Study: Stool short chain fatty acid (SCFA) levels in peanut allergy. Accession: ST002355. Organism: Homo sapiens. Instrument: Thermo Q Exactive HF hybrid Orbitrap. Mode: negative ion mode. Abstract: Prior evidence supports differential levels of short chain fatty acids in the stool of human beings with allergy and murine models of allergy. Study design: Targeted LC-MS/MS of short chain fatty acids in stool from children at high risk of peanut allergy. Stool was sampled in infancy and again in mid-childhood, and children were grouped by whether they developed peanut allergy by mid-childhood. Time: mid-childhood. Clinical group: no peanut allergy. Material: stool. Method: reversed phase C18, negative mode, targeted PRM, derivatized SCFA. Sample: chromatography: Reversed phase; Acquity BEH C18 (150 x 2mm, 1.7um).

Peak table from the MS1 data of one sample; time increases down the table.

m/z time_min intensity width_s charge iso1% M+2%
203.1028 4.02 1.7e4 10 - - -
160.0392 4.02 9.7e3 2 - - -
163.0137 4.02 9.2e3 1 - - -
161.0442 4.02 8.4e3 1 - - -
209.0658 4.02 7.4e3 2 - - -
386.8406 4.04 1.9e4 3 - - -
280.8243 4.05 2.6e4 2 - - -
408.8225 4.05 2.2e4 2 - - -
376.8509 4.05 2.2e4 2 - - -
236.8772 4.06 2.7e4 4 - - -
474.8333 4.06 2.6e4 3 - - -
264.8813 4.06 2.5e4 5 - - -
294.8299 4.06 2.4e4 2 - - -
348.8115 4.06 2.4e4 3 - - -
178.9032 4.06 2.4e4 4 - - -
224.8604 4.06 2.2e4 3 - - -
194.9047 4.06 2.0e4 4 - - -
365.8138 4.06 1.9e4 4 - - -
251.8215 4.06 1.8e4 6 - - -
161.9124 4.06 1.8e4 4 - - -
426.8277 4.06 1.8e4 2 - - -
325.8434 4.06 1.7e4 4 - - -
349.8665 4.06 1.6e4 3 - - -
182.9204 4.06 1.5e4 4 - - -
417.8540 4.06 1.5e4 2 - - -
335.8612 4.06 1.4e4 3 - - -
453.8204 4.06 1.3e4 3 - - -
175.8861 4.06 1.2e4 2 - - -
462.8044 4.06 1.2e4 2 - - -
343.8928 4.06 2.4e4 6 - - -
311.8328 4.06 1.8e4 5 - - -
254.8526 4.06 1.8e4 4 - - -
379.8201 4.06 1.8e4 5 - - -
333.8940 4.06 1.7e4 11 - - -
236.8568 4.06 1.6e4 3 - - -
396.8172 4.06 1.4e4 2 - - -
208.8240 4.06 1.4e4 3 - - -
191.8667 4.06 1.4e4 4 - - -
233.8553 4.06 1.3e4 2 - - -
259.8553 4.06 1.3e4 3 - - -
408.8412 4.06 1.3e4 2 - - -
433.8015 4.06 1.1e4 2 - - -
373.8473 4.06 9.9e3 2 - - -
232.8703 4.06 9.3e3 4 - - -
242.8741 4.07 2.7e4 6 - - -
193.9256 4.07 2.6e4 7 - - -
323.8719 4.07 2.5e4 4 - - -
254.8795 4.07 1.7e4 13 - - -
388.8411 4.07 1.6e4 2 - - -
319.8089 4.07 1.6e4 3 - - -
200.8891 4.07 1.6e4 5 - - -
328.8300 4.07 1.4e4 2 - - -
220.8483 4.07 1.4e4 2 - - -
354.8282 4.07 1.1e4 2 - - -
237.8872 4.08 2.4e4 10 - - -
253.8600 4.08 1.9e4 12 - - -
251.8629 4.08 1.9e4 11 - - -
388.7997 4.08 1.7e4 4 - - -
200.8798 4.08 1.6e4 6 - - -
387.8332 4.08 1.2e4 6 - - -
233.9350 4.08 1.1e4 4 - - -
398.8857 4.08 2.7e4 10 - - -
174.9252 4.08 2.4e4 4 - - -
266.8722 4.08 2.2e4 8 - - -
223.8989 4.08 2.1e4 7 - - -
268.8678 4.08 1.9e4 9 - - -
357.8566 4.08 1.7e4 11 - - -
247.8895 4.08 1.6e4 12 - - -
204.9359 4.08 1.6e4 10 - - -
397.8252 4.08 1.5e4 3 - - -
226.8992 4.08 1.4e4 7 - - -
216.8683 4.08 1.4e4 15 - - -
244.1536 4.08 1.0e4 5 - - -
325.8673 4.08 9.3e3 2 - - -
184.8961 4.09 2.4e4 10 - - -
325.9058 4.09 1.9e4 14 - - -
219.8445 4.09 2.1e4 21 - - -
464.8776 4.09 1.8e4 11 - - -
155.8643 4.09 1.7e4 6 - - -
345.8932 4.09 1.7e4 11 - - -
301.8232 4.09 1.6e4 5 - - -
410.8417 4.09 1.4e4 4 - - -
219.9492 4.09 1.4e4 4 - - -
248.9213 4.09 1.2e4 11 - - -
319.8885 4.09 1.2e4 7 - - -
369.8105 4.09 9.6e3 2 - - -
306.8583 4.10 2.0e4 12 - - -
312.8578 4.10 2.0e4 12 - - -
279.9013 4.10 1.4e4 5 - - -
423.8489 4.10 1.4e4 3 - - -
150.9331 4.10 1.4e4 4 - - -
214.8915 4.10 1.2e4 5 - - -
455.8204 4.10 9.9e3 1 - - -
320.8703 4.10 2.5e4 10 - - -
244.8998 4.10 1.9e4 10 - - -
181.9308 4.10 1.9e4 13 - - -
261.9191 4.10 1.8e4 7 - - -
152.9241 4.10 1.7e4 10 - - -
346.8667 4.10 1.6e4 11 - - -
213.8866 4.10 1.5e4 17 - - -
447.8259 4.10 1.2e4 4 - - -
216.8710 4.10 1.1e4 4 - - -
267.9082 4.10 1.1e4 2 - - -
439.8134 4.10 1.0e4 2 - - -
379.8385 4.10 2.4e4 8 - - -
153.8672 4.10 2.3e4 6 - - -
189.9201 4.10 2.3e4 13 - - -
265.9100 4.10 2.2e4 15 - - -
186.8916 4.10 1.9e4 8 - - -
312.8873 4.10 1.5e4 5 - - -
334.8595 4.10 1.4e4 7 - - -
332.8962 4.10 1.3e4 4 - - -
194.9320 4.10 1.2e4 5 - - -
424.8175 4.11 2.7e4 19 - - -
179.8408 4.11 2.7e4 23 - - -
264.9088 4.11 2.6e4 6 - - -
392.8454 4.11 2.5e4 14 - - -
410.8116 4.11 2.2e4 18 - - -
386.8616 4.11 2.0e4 9 - - -
367.8145 4.11 1.9e4 7 - - -
420.8587 4.11 1.8e4 16 - - -
163.9401 4.11 1.8e4 20 - - -
334.8690 4.11 1.7e4 9 - - -
199.9203 4.11 1.5e4 5 - - -
345.8634 4.11 1.5e4 29 - - -
388.8580 4.11 1.5e4 7 - - -
271.9236 4.11 1.3e4 4 - - -
278.8526 4.11 1.3e4 6 - - -
184.8886 4.11 1.2e4 2 - - -
339.9108 4.11 2.5e4 5 - - -
221.8416 4.11 1.6e4 19 - - -
195.9060 4.11 1.6e4 18 - - -
164.8963 4.11 1.5e4 4 - - -
164.0453 4.11 1.1e4 2 - - -
458.8609 4.12 2.4e4 9 - - -
208.8362 4.12 1.9e4 21 - - -
426.8062 4.12 1.7e4 5 - - -
282.9490 4.12 1.6e4 28 - - -
460.8562 4.12 1.5e4 21 - - -
273.9228 4.12 1.4e4 31 - - -
269.9056 4.12 1.4e4 22 - - -
369.8601 4.12 1.4e4 32 - - -
169.9062 4.12 1.4e4 17 - - -
492.8046 4.12 1.3e4 7 - - -
274.8583 4.12 1.1e4 6 - - -
169.8324 4.12 2.3e4 34 - - -
307.8898 4.12 2.2e4 26 - - -
337.8883 4.12 2.2e4 16 - - -
172.8700 4.12 1.9e4 10 - - -
266.8817 4.12 1.8e4 11 - - -
291.8644 4.12 1.7e4 15 - - -
366.8689 4.13 2.0e4 9 - - -
418.8451 4.13 1.2e4 10 - - -
359.8614 4.13 9.5e3 2 - - -
392.8690 4.14 2.5e4 20 - - -
279.9540 4.14 1.7e4 34 - - -
326.8789 4.14 1.5e4 34 - - -
161.8486 4.14 1.4e4 17 - - -
333.8768 4.14 1.3e4 27 - - -
282.9529 4.14 1.4e4 31 - - -
323.8998 4.14 1.4e4 30 - - -
239.8959 4.14 1.4e4 28 - - -
281.8542 4.14 1.3e4 24 - - -
226.1097 4.14 1.2e4 1 - - -
166.0133 4.14 1.1e4 4 - - -
283.9128 4.15 2.6e4 60 - - -
377.8662 4.15 2.5e4 34 - - -
327.9732 4.15 2.0e4 21 - - -
206.8392 4.15 1.5e4 22 - - -
321.9418 4.15 1.4e4 24 - - -
226.8990 4.15 1.4e4 6 - - -
405.8755 4.15 1.3e4 27 - - -
259.0131 4.15 9.7e3 2 - - -
321.9029 4.15 2.3e4 21 - - -
299.9901 4.15 1.8e4 4 - - -
437.8475 4.15 1.6e4 20 - - -
344.8213 4.15 1.2e4 5 - - -
191.8666 4.15 1.2e4 3 - - -
202.9600 4.15 9.9e3 3 - - -
325.8615 4.15 1.8e4 20 - - -
259.9087 4.15 1.3e4 11 - - -
184.8886 4.15 1.2e4 13 - - -
192.0655 4.15 9.0e3 3 - - -
411.8927 4.16 2.1e4 19 - - -
299.8500 4.16 1.8e4 35 - - -
265.9271 4.16 1.5e4 66 - - -
284.8856 4.16 1.4e4 64 - - -
195.9243 4.16 1.2e4 2 - - -
255.8605 4.16 1.2e4 13 - - -
247.8841 4.16 1.1e4 10 - - -
237.8966 4.16 2.5e4 2 - - -
365.8882 4.16 2.4e4 22 - - -
291.8739 4.16 2.3e4 14 - - -
365.8483 4.16 1.2e4 12 - - -
352.8714 4.17 2.1e4 15 - - -
305.9170 4.17 1.8e4 7 - - -
433.8358 4.17 1.2e4 21 - - -
214.8915 4.17 1.1e4 2 - - -
443.8646 4.17 2.5e4 50 - - -
235.9895 4.17 1.7e4 32 - - -
359.8518 4.17 1.3e4 19 - - -
159.0843 4.17 1.2e4 35 - - -
181.0153 4.17 1.1e4 6 - - -
200.8892 4.17 1.1e4 3 - - -
377.8567 4.18 1.8e4 14 - - -
211.8298 4.18 2.3e4 24 - - -
223.9012 4.18 2.2e4 9 - - -
363.8688 4.18 2.1e4 41 - - -
237.8968 4.18 2.0e4 8 - - -
351.9004 4.18 1.7e4 61 - - -
287.9052 4.18 1.6e4 38 - - -
235.8590 4.18 9.1e3 1 - - -
176.8995 4.19 1.1e4 4 - - -
180.9114 4.19 1.0e4 10 - - -
225.9147 4.19 2.1e4 37 - - -
286.9074 4.19 1.9e4 39 - - -
163.8457 4.19 1.0e4 3 - - -
213.8963 4.19 9.9e3 2 - - -
329.9065 4.19 8.4e3 2 - - -
222.9053 4.19 2.3e4 46 - - -
403.8776 4.19 1.9e4 34 - - -
174.9960 4.19 1.9e4 7 - - -
169.0494 4.19 1.1e4 2 - - -
212.8859 4.19 1.1e4 74 - - -
207.0501 4.19 1.0e4 5 - - -
308.8895 4.19 9.0e3 2 - - -
168.9474 4.20 9.0e3 2 - - -
216.9277 4.20 2.1e4 64 - - -
320.9029 4.20 2.1e4 46 - - -
369.9049 4.20 1.6e4 36 - - -
299.8405 4.20 1.6e4 22 - - -
242.8867 4.20 1.5e4 27 - - -
426.8062 4.20 1.3e4 5 - - -
267.8863 4.21 2.4e4 24 - - -
411.8539 4.21 1.5e4 39 - - -
387.8750 4.21 9.4e3 4 - - -
442.8932 4.22 1.1e4 6 - - -
166.0133 4.22 1.1e4 44 - - -
201.0758 4.22 7.6e3 3 - - -
231.8624 4.22 2.2e4 32 - - -
388.8904 4.22 2.2e4 39 - - -
235.8616 4.22 1.7e4 5 - - -
333.8379 4.22 9.9e3 2 - - -
194.9262 4.22 9.3e3 3 - - -
360.8570 4.22 8.3e3 7 - - -
194.9359 4.23 1.8e4 31 - - -
174.9134 4.23 1.7e4 14 - - -
345.9009 4.23 1.5e4 34 - - -
160.9115 4.23 1.5e4 44 - - -
207.8774 4.23 1.1e4 4 - - -
191.9302 4.23 1.1e4 2 - - -
286.9113 4.23 9.1e3 6 - - -
159.9639 4.23 1.8e4 34 - - -
226.8994 4.23 1.4e4 5 - - -
341.9049 4.23 1.2e4 32 - - -
495.8451 4.24 1.2e4 3 - - -
340.8764 4.24 1.1e4 2 - - -
310.8866 4.24 1.1e4 2 - - -
168.9474 4.24 1.1e4 3 - - -
383.8505 4.24 2.1e4 24 - - -
294.9845 4.24 1.5e4 52 - - -
319.8883 4.24 9.6e3 4 - - -
445.8536 4.24 9.1e3 2 - - -
199.0965 4.24 7.9e3 2 - - -
178.8776 4.24 7.8e3 3 - - -
268.9201 4.25 1.0e4 6 - - -
384.8838 4.25 1.0e4 3 - - -
169.0494 4.25 9.2e3 2 - - -
187.0601 4.25 9.1e3 2 - - -
359.8613 4.25 8.6e3 2 - - -
160.9141 4.25 2.1e4 39 - - -
207.9832 4.25 1.0e4 20 - - -
191.9300 4.25 8.5e3 3 - - -
171.8308 4.26 9.9e3 2 - - -
196.9457 4.26 1.7e4 37 - - -
210.9826 4.26 1.1e4 16 - - -
186.9111 4.26 1.0e4 6 - - -
216.8978 4.27 1.9e4 36 - - -
214.8914 4.27 1.1e4 4 - - -
355.8927 4.27 8.6e3 4 - - -
327.8588 4.27 8.4e3 2 - - -
154.9949 4.27 1.6e4 68 - - -
200.9853 4.27 1.3e4 92 - - -
164.0453 4.27 1.2e4 20 - - -
219.9303 4.27 9.9e3 22 - - -
266.9939 4.27 9.9e3 4 - - -
168.9462 4.27 8.1e3 5 - - -
301.9337 4.28 1.5e4 33 - - -
388.8733 4.28 1.4e4 11 - - -
191.9307 4.28 9.9e3 2 - - -
300.9184 4.28 9.1e3 2 - - -
250.9149 4.28 8.8e3 2 - - -
256.8945 4.28 1.8e4 92 - - -
224.9119 4.28 1.8e4 40 - - -
204.9557 4.28 1.3e4 87 - - -
163.8456 4.28 9.8e3 5 - - -
267.9231 4.28 9.3e3 5 - - -
204.9657 4.28 9.2e3 3 - - -
333.8963 4.28 8.2e3 2 - - -
159.9806 4.28 8.1e3 2 - - -
295.8811 4.29 1.5e4 41 - - -
417.9242 4.29 1.2e4 7 - - -
261.9190 4.29 1.1e4 2 - - -
243.9255 4.29 8.3e3 3 - - -
246.9227 4.29 7.3e3 2 - - -
290.9026 4.29 1.8e4 93 - - -
399.9189 4.29 1.7e4 23 - - -
272.8797 4.29 1.2e4 44 - - -
401.9247 4.29 1.1e4 8 - - -
247.8841 4.29 1.1e4 10 - - -
277.9135 4.29 9.8e3 2 - - -
243.9169 4.29 7.7e3 2 - - -
216.9085 4.30 1.6e4 30 - - -
181.0152 4.30 1.1e4 34 - - -
202.9599 4.30 1.0e4 6 - - -
426.8061 4.30 9.9e3 8 - - -
373.9043 4.30 1.2e4 2 - - -
208.9822 4.30 7.5e3 2 - - -
292.8698 4.31 1.6e4 66 - - -
186.9111 4.31 1.0e4 2 - - -
169.0494 4.31 8.7e3 2 - - -
240.8862 4.31 8.1e3 2 - - -
168.9190 4.31 8.9e3 7 - - -
187.0600 4.31 8.5e3 3 - - -
306.8767 4.32 9.0e3 2 - - -
387.8750 4.32 7.8e3 4 - - -
353.8558 4.32 6.7e3 3 - - -
237.8967 4.32 1.4e4 4 - - -
284.9058 4.32 8.8e3 2 - - -
384.8741 4.32 7.8e3 3 - - -
169.9440 4.32 7.2e3 2 - - -
156.9145 4.32 2.4e4 47 - - -
220.9230 4.32 1.2e4 41 - - -
176.8995 4.32 1.2e4 12 - - -
258.8913 4.32 1.0e4 5 - - -
356.9232 4.32 1.0e4 2 - - -
171.0187 4.32 7.9e3 1 - - -
247.9617 4.32 7.8e3 2 - - -
154.9452 4.33 1.5e4 67 - - -
266.8816 4.33 1.2e4 3 - - -
255.9501 4.33 9.4e3 3 - - -
207.0501 4.33 1.0e4 3 - - -
250.9149 4.33 9.4e3 6 - - -
165.9294 4.33 7.3e3 5 - - -
379.9211 4.34 9.5e3 7 - - -
327.8589 4.34 1.1e4 2 - - -
495.8451 4.34 9.0e3 2 - - -
312.8575 4.34 8.9e3 3 - - -
362.9018 4.35 1.4e4 125 - - -
214.8914 4.35 1.1e4 6 - - -
282.8793 4.35 1.6e4 27 - - -
191.9303 4.35 1.1e4 2 - - -
187.9103 4.35 9.0e3 10 - - -
226.8995 4.35 8.6e3 2 - - -
214.8830 4.35 7.7e3 3 - - -
235.8600 4.35 1.4e4 9 - - -
299.8270 4.35 1.0e4 2 - - -
267.9232 4.35 9.7e3 80 - - -
171.9399 4.36 1.3e4 68 - - -
288.9527 4.36 1.0e4 12 - - -
169.0494 4.36 1.0e4 2 - - -
264.9132 4.36 9.2e3 8 - - -
355.8928 4.36 7.9e3 3 - - -
269.8444 4.36 7.7e3 1 - - -
200.9395 4.36 1.4e4 43 - - -
423.8421 4.36 1.2e4 40 - - -
177.9044 4.36 9.9e3 8 - - -
213.8866 4.36 9.5e3 5 - - -
396.8810 4.37 1.9e4 103 - - -
355.8543 4.37 1.2e4 41 - - -
358.8603 4.37 1.0e4 8 - - -
385.8792 4.37 9.8e3 3 - - -
162.9070 4.37 9.6e3 5 - - -
266.8721 4.37 8.6e3 6 - - -
273.8840 4.37 8.5e3 3 - - -
320.8902 4.37 8.4e3 5 - - -
429.8587 4.37 2.3e4 55 - - -
216.8883 4.37 1.3e4 41 - - -
376.9030 4.37 9.0e3 3 - - -
390.9007 4.37 8.8e3 3 - - -
175.0599 4.37 8.4e3 3 - - -
356.9233 4.37 8.4e3 2 - - -
187.0601 4.37 8.2e3 7 - - -
451.8383 4.37 7.9e3 2 - - -
267.0457 4.37 7.1e3 3 - - -
266.8816 4.38 8.8e3 2 - - -
259.9088 4.38 8.3e3 3 - - -
242.8741 4.39 1.0e4 9 - - -
186.9111 4.39 1.0e4 38 - - -
161.0442 4.39 7.7e3 2 - - -
333.0173 4.39 7.7e3 4 - - -
237.8968 4.40 1.3e4 14 - - -
272.8982 4.40 1.0e4 9 - - -
370.8860 4.40 2.3e4 100 - - -
265.0300 4.40 2.1e4 37 - - -
244.8874 4.40 1.9e4 95 - - -
243.9554 4.40 1.0e4 25 - - -
276.9214 4.40 9.1e3 2 - - -
216.8682 4.40 8.4e3 6 - - -
470.8851 4.40 8.4e3 2 - - -
